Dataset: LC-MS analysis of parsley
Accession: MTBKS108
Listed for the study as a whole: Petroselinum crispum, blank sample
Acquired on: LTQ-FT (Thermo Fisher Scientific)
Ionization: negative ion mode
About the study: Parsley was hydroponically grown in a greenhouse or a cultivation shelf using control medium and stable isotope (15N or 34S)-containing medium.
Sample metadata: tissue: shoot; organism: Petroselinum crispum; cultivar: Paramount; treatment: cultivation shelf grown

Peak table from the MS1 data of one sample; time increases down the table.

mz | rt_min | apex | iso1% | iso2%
743.4111 | 100.43 | 3.0e4 | 38 | -
799.4995 | 100.43 | 2.6e4 | 49 | -
667.3735 | 100.43 | 9.6e3 | - | -
699.4459 | 100.56 | 1.0e4 | - | -
679.4972 | 100.63 | 4.7e4 | - | -
765.4430 | 100.63 | 4.5e4 | - | -
633.5114 | 100.63 | 1.9e4 | - | -
945.5367 | 100.63 | 1.3e4 | - | -
784.4477 | 100.63 | 1.3e4 | 53 | 68
429.2437 | 100.63 | 1.0e4 | - | -
529.3378 | 100.71 | 6.1e4 | - | -
285.2432 | 100.84 | 1.6e4 | - | -
531.2494 | 100.91 | 9.8e3 | - | -
995.5577 | 100.99 | 3.5e4 | 58 | 20
411.2340 | 100.99 | 1.2e4 | - | -
729.3952 | 101.11 | 2.3e4 | - | -
649.1410 | 101.11 | 2.0e4 | - | -
921.5402 | 101.11 | 1.5e4 | 46 | -
821.4700 | 101.19 | 4.1e4 | 47 | -
567.3530 | 101.19 | 3.9e4 | - | -
1089.7943 | 101.19 | 1.8e4 | 52 | -
1090.7930 | 101.19 | 1.2e4 | - | -
421.2629 | 101.19 | 1.1e4 | 30 | -
806.5126 | 101.19 | 9.9e3 | - | -
797.4599 | 101.26 | 5.3e4 | 49 | 38
297.2434 | 101.26 | 1.8e4 | - | -
505.3749 | 101.26 | 1.5e4 | - | -
451.2907 | 101.26 | 1.4e4 | 32 | -
824.4515 | 101.26 | 1.1e4 | - | -
824.5684 | 101.35 | 1.3e4 | - | -
823.4829 | 101.42 | 2.1e4 | - | -
947.5524 | 101.42 | 1.6e4 | 63 | -
701.4020 | 101.42 | 1.6e4 | - | -
311.2591 | 101.53 | 3.0e4 | - | -
397.2548 | 101.53 | 2.3e4 | 23 | -
729.4505 | 101.58 | 2.0e4 | - | -
851.5165 | 101.58 | 1.7e4 | 51 | -
537.3071 | 101.63 | 8.7e4 | 31 | -
871.5197 | 101.72 | 7.7e4 | 58 | 17
1080.7635 | 101.72 | 9.6e3 | 48 | -
725.4639 | 101.78 | 1.2e5 | 47 | 13
1115.6003 | 101.78 | 5.7e4 | 71 | 25
1078.7631 | 101.85 | 1.5e4 | - | -
824.4624 | 101.85 | 1.2e4 | - | -
797.4597 | 101.91 | 7.9e4 | 49 | 40
577.3380 | 101.91 | 2.9e4 | - | -
891.4491 | 101.91 | 1.5e4 | - | -
677.4122 | 101.91 | 1.2e4 | - | -
795.4414 | 101.96 | 3.7e4 | 45 | -
575.3221 | 101.96 | 1.1e4 | - | -
822.4660 | 101.96 | 1.1e4 | - | -
805.4727 | 102.03 | 1.0e5 | 49 | -
315.2541 | 102.03 | 4.9e4 | 18 | -
723.5244 | 102.03 | 2.3e4 | 49 | -
801.5196 | 102.03 | 2.1e4 | 43 | -
794.4779 | 102.03 | 1.4e4 | - | -
253.2538 | 102.03 | 1.2e4 | - | -
1079.7663 | 102.03 | 1.0e4 | - | -
792.5505 | 102.03 | 1.0e4 | - | -
445.2393 | 102.37 | 3.7e4 | - | -
444.2443 | 102.46 | 2.8e4 | - | -
517.3380 | 102.46 | 1.9e4 | - | -
406.2269 | 102.46 | 1.1e4 | - | -
407.2652 | 102.55 | 3.3e4 | 25 | -
755.4559 | 102.55 | 2.6e4 | - | -
439.2837 | 102.55 | 2.4e4 | 30 | 32
495.3463 | 102.55 | 2.2e4 | - | -
699.3891 | 102.55 | 1.7e4 | - | -
583.3520 | 102.55 | 1.7e4 | 45 | 36
836.4790 | 102.55 | 9.9e3 | - | -
569.3665 | 102.55 | 9.8e3 | - | -
299.2591 | 102.63 | 5.7e4 | 21 | -
997.5732 | 102.63 | 4.9e4 | 51 | -
707.5308 | 102.63 | 3.3e4 | 53 | -
717.3948 | 102.63 | 3.3e4 | 43 | -
687.5790 | 102.63 | 2.8e4 | 54 | -
1088.7979 | 102.63 | 2.3e4 | 63 | -
527.2909 | 102.63 | 1.2e4 | - | -
513.2377 | 102.63 | 1.1e4 | 41 | -
711.3842 | 102.63 | 9.6e3 | - | -
573.3226 | 102.69 | 2.3e4 | - | -
792.5483 | 102.69 | 9.6e3 | - | -
657.3743 | 102.76 | 8.3e4 | 40 | 8
497.3466 | 102.76 | 3.4e4 | 31 | -
637.3937 | 102.76 | 1.6e4 | 34 | -
517.2595 | 102.76 | 1.5e4 | 37 | -
679.5502 | 102.76 | 1.1e4 | - | -
843.1055 | 102.76 | 1.0e4 | - | -
443.2422 | 102.84 | 9.1e4 | - | -
561.2511 | 102.84 | 2.6e4 | - | -
709.5359 | 102.84 | 1.2e4 | - | -
446.2421 | 102.84 | 1.1e4 | - | -
901.5105 | 102.91 | 4.9e4 | 61 | -
535.3642 | 102.91 | 4.1e4 | - | -
508.3647 | 102.91 | 1.3e4 | - | -
441.2576 | 102.91 | 1.0e4 | 28 | -
677.5486 | 103.01 | 2.4e4 | 52 | -
713.4025 | 103.01 | 2.4e4 | 43 | -
469.3896 | 103.09 | 1.5e4 | - | -
643.3985 | 103.14 | 1.2e4 | - | -
325.2746 | 103.20 | 2.1e4 | - | -
969.6172 | 103.20 | 1.7e4 | - | -
805.5070 | 103.20 | 1.5e4 | 38 | -
1278.3302 | 103.20 | 1.3e4 | - | -
727.4778 | 103.25 | 7.5e4 | 50 | 14
810.5070 | 103.25 | 1.7e4 | 30 | -
631.4003 | 103.25 | 1.1e4 | - | -
651.3817 | 103.32 | 4.0e4 | 45 | 39
673.4085 | 103.38 | 4.0e4 | - | -
711.3882 | 103.38 | 1.3e4 | 37 | -
807.4899 | 103.46 | 1.3e5 | 49 | 26
797.4602 | 103.46 | 4.3e4 | 54 | 47
824.4714 | 103.52 | 1.4e4 | - | -
661.4109 | 103.58 | 7.6e4 | 49 | 11
470.2613 | 103.58 | 7.2e4 | 35 | 11
615.4063 | 103.58 | 2.4e4 | 42 | -
695.4173 | 103.58 | 1.9e4 | 44 | -
679.4228 | 103.58 | 1.8e4 | 48 | -
678.4025 | 103.58 | 1.6e4 | - | -
825.4810 | 103.75 | 1.2e4 | - | -
940.6127 | 103.88 | 2.9e4 | 116 | -
641.3805 | 103.88 | 2.8e4 | 33 | -
707.4149 | 103.88 | 2.4e4 | 44 | -
954.1222 | 103.88 | 2.0e4 | 72 | -
505.3743 | 103.88 | 1.2e4 | 45 | -
945.6251 | 103.94 | 1.2e5 | 138 | -
1245.8347 | 103.94 | 6.3e4 | 126 | -
835.5223 | 103.94 | 3.0e4 | 40 | -
645.4170 | 103.94 | 2.7e4 | 45 | -
1243.8195 | 103.94 | 2.3e4 | 117 | -
1245.3242 | 103.94 | 1.6e4 | - | -
689.4048 | 103.94 | 1.4e4 | 48 | -
1253.8302 | 103.94 | 1.2e4 | 159 | -
1240.8236 | 103.94 | 1.1e4 | 148 | -
411.3119 | 103.99 | 2.2e4 | - | -
697.4083 | 104.07 | 5.6e4 | 46 | -
607.2563 | 104.07 | 4.5e4 | 45 | -
653.2604 | 104.07 | 1.1e4 | - | -
671.3918 | 104.17 | 2.6e4 | 46 | -
553.3381 | 104.17 | 1.9e4 | - | -
325.2750 | 104.17 | 1.7e4 | - | -
1028.4858 | 104.17 | 1.6e4 | 97 | -
1038.5128 | 104.22 | 5.2e4 | - | -
907.5416 | 104.32 | 6.2e4 | 50 | 15
600.3426 | 104.32 | 2.5e4 | - | -
1089.7957 | 104.32 | 1.5e4 | - | -
323.2594 | 104.32 | 1.4e4 | - | -
704.5688 | 104.32 | 1.4e4 | - | -
657.4106 | 104.32 | 1.1e4 | - | -
1041.5645 | 104.32 | 1.1e4 | - | -
1037.5082 | 104.44 | 8.8e4 | - | -
1021.5364 | 104.44 | 7.1e4 | 59 | 20
1039.5138 | 104.44 | 2.5e4 | 28 | -
1054.4957 | 104.44 | 1.1e4 | - | -
544.2800 | 104.49 | 1.5e4 | - | -
601.3466 | 104.49 | 1.2e4 | 48 | -
635.3855 | 104.49 | 1.1e4 | - | -
661.4089 | 104.49 | 9.6e3 | - | -
1027.4777 | 104.54 | 2.5e4 | - | -
639.3644 | 104.54 | 1.2e4 | - | -
833.5055 | 104.54 | 1.1e4 | - | -
705.5696 | 104.64 | 9.8e3 | 38 | -
735.5610 | 104.69 | 1.2e4 | 71 | -
373.2962 | 104.69 | 1.1e4 | - | -
299.2590 | 104.69 | 1.0e4 | - | -
327.2905 | 104.73 | 1.3e5 | 22 | -
677.5494 | 104.73 | 2.5e4 | - | -
695.3911 | 104.83 | 3.6e4 | 34 | -
697.4077 | 104.83 | 2.0e4 | 29 | -
678.5509 | 104.90 | 1.3e4 | - | -
649.1398 | 105.19 | 7.0e4 | - | -
336.8582 | 105.36 | 1.1e4 | - | -
